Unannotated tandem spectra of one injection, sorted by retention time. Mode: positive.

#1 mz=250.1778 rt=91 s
57.072 : 3
124.085 : 7
125.093 : 4
166.135 : 20
167.123 : 6
167.150 : 4
180.112 : 4
208.115 : 4
208.148 : 13
208.184 : 7
215.115 : 4
215.130 : 8
232.190 : 4
250.178 : 100

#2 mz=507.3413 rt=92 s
105.071 : 3
106.078 : 1
249.120 : 1
250.113 : 2
266.175 : 1
321.230 : 1
365.200 : 1
366.269 : 1
370.184 : 2
373.214 : 1
427.334 : 4
427.360 : 1
490.232 : 13
507.338 : 100

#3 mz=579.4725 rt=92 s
59.063 : 22
88.113 : 3
519.328 : 12
519.343 : 6
521.417 : 6
543.314 : 8
561.356 : 14
562.260 : 3
562.416 : 4
579.476 : 100

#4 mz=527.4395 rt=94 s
59.064 : 17
113.097 : 10
161.128 : 3
281.136 : 2
341.173 : 2
467.167 : 2
467.184 : 2
467.305 : 2
483.173 : 11
491.281 : 5
491.302 : 1
491.322 : 3
510.316 : 2
527.437 : 100

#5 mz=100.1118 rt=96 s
53.045 : 5
55.057 : 100
83.088 : 64
100.114 : 89

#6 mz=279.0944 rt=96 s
98.976 : 27
121.027 : 3
149.023 : 83
158.996 : 26
159.032 : 8
173.049 : 5
196.106 : 4
201.045 : 40
205.083 : 12
219.016 : 8
219.049 : 4
219.066 : 4
262.247 : 6
279.091 : 100

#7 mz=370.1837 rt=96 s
121.065 : 7
133.065 : 5
136.023 : 5
142.077 : 14
148.088 : 7
149.097 : 7
157.101 : 34
203.103 : 6
203.142 : 14
219.173 : 100
227.126 : 22
258.061 : 5
353.267 : 5
370.182 : 69

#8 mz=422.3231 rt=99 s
100.115 : 4
113.096 : 3
127.113 : 3
149.020 : 5
203.173 : 3
318.268 : 3
351.299 : 24
363.250 : 49
369.319 : 32
387.324 : 12
405.244 : 6
405.319 : 7
405.356 : 8
422.321 : 100

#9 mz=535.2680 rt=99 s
59.064 : 59
104.105 : 16
105.112 : 12
255.155 : 15
363.181 : 5
475.219 : 18
475.306 : 10
476.223 : 100
482.385 : 6
486.843 : 5
500.384 : 12
517.366 : 5
518.378 : 6
518.418 : 7

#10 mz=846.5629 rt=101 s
119.084 : 4
415.211 : 11
438.190 : 2
459.253 : 8
460.257 : 4
518.320 : 100
519.325 : 10
520.338 : 3
531.253 : 5
531.272 : 18
542.312 : 4

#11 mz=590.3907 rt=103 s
88.114 : 4
89.061 : 3
133.085 : 4
177.111 : 4
229.001 : 9
283.177 : 6
299.294 : 3
379.113 : 3
435.167 : 26
469.318 : 7
491.234 : 13
493.410 : 54
510.437 : 100
573.456 : 4

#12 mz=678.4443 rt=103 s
526.305 : 4
559.161 : 2
581.466 : 9
598.491 : 42
616.175 : 3
617.177 : 17
618.180 : 100
678.440 : 14

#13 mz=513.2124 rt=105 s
250.984 : 11
328.202 : 3
442.377 : 3
457.154 : 100
460.392 : 4
478.399 : 8
496.404 : 11
513.215 : 46

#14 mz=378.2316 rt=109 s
249.069 : 7
279.083 : 2
279.097 : 4
305.130 : 18
306.279 : 2
319.195 : 100
337.163 : 11
337.181 : 3
343.216 : 2
360.289 : 6
361.192 : 22
363.182 : 7
378.226 : 25

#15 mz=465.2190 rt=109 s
119.085 : 8
167.065 : 6
197.071 : 8
220.125 : 36
223.149 : 10
225.062 : 8
235.148 : 100
237.163 : 25
281.111 : 16
313.134 : 10
331.146 : 49
405.185 : 6
448.356 : 6
465.218 : 30

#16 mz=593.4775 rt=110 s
279.230 : 13
425.330 : 9
443.347 : 14
461.357 : 24
462.359 : 9
475.399 : 12
533.337 : 34
533.357 : 18
557.452 : 35
557.478 : 10
558.459 : 45
575.461 : 84
576.470 : 30
593.470 : 100

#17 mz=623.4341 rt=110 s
133.088 : 2
184.075 : 6
343.194 : 100
522.357 : 10
524.351 : 7
561.309 : 4
563.330 : 4
570.449 : 4

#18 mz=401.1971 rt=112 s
85.029 : 3
88.111 : 1
255.121 : 1
300.177 : 1
318.203 : 1
319.194 : 14
319.223 : 1
341.188 : 11
342.273 : 1
359.191 : 3
401.199 : 100

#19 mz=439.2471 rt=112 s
133.066 : 3
135.082 : 5
159.117 : 2
161.132 : 2
207.101 : 4
263.127 : 4
305.174 : 3
319.195 : 100
320.200 : 3
379.217 : 20
439.247 : 45

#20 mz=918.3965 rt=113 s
521.140 : 8
594.172 : 11
638.159 : 88
656.169 : 7
918.398 : 100

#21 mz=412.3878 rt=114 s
59.064 : 39
88.114 : 16
100.113 : 20
161.097 : 5
345.280 : 7
371.224 : 8
377.308 : 6
377.342 : 6
382.179 : 39
395.248 : 4
395.274 : 6
395.318 : 8
395.391 : 10
412.388 : 100

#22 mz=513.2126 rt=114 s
457.151 : 100
513.212 : 36

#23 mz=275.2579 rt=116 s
57.071 : 7
89.066 : 49
154.981 : 48
256.964 : 41
275.260 : 100

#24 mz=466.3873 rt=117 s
131.084 : 7
189.165 : 8
241.195 : 8
279.231 : 31
333.278 : 8
385.345 : 6
387.323 : 10
389.339 : 13
395.331 : 20
403.355 : 77
413.339 : 65
431.351 : 87
449.365 : 100
466.384 : 58

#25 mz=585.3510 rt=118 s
59.062 : 14
97.079 : 5
113.096 : 4
171.149 : 5
251.198 : 7
382.171 : 6
392.365 : 3
473.269 : 3
532.338 : 6
532.430 : 6
550.457 : 37
553.245 : 4
568.463 : 38
585.354 : 100

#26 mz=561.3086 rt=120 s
59.062 : 10
146.982 : 1
225.190 : 2
263.188 : 1
300.272 : 2
451.159 : 1
473.266 : 5
481.428 : 2
532.328 : 7
532.351 : 2
543.403 : 7
561.309 : 100

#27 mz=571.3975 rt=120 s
89.061 : 18
133.085 : 33
134.089 : 8
177.112 : 18
178.116 : 4
283.179 : 5
328.210 : 7
371.228 : 81
372.232 : 100
455.134 : 7
511.186 : 7
511.214 : 5
540.322 : 14
554.430 : 29

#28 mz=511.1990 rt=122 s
86.098 : 4
104.108 : 22
105.111 : 6
125.000 : 6
184.073 : 100
185.076 : 30
258.108 : 3
328.293 : 6
434.276 : 3
455.133 : 10
493.348 : 57
511.199 : 20

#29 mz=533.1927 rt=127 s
104.108 : 5
119.086 : 6
120.089 : 3
146.981 : 2
161.096 : 11
175.112 : 5
231.174 : 26
328.293 : 5
382.184 : 100
473.265 : 10
474.267 : 56
533.193 : 68

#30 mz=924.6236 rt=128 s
195.122 : 26
377.325 : 57
394.353 : 100
510.353 : 6
531.276 : 6
532.330 : 3
548.299 : 3
554.256 : 3
668.254 : 4
924.614 : 28

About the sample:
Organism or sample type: Homo sapiens
Material: postmortem serum
Clinical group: Sudden Infant Death Syndrome
Method: positive mode
Dataset: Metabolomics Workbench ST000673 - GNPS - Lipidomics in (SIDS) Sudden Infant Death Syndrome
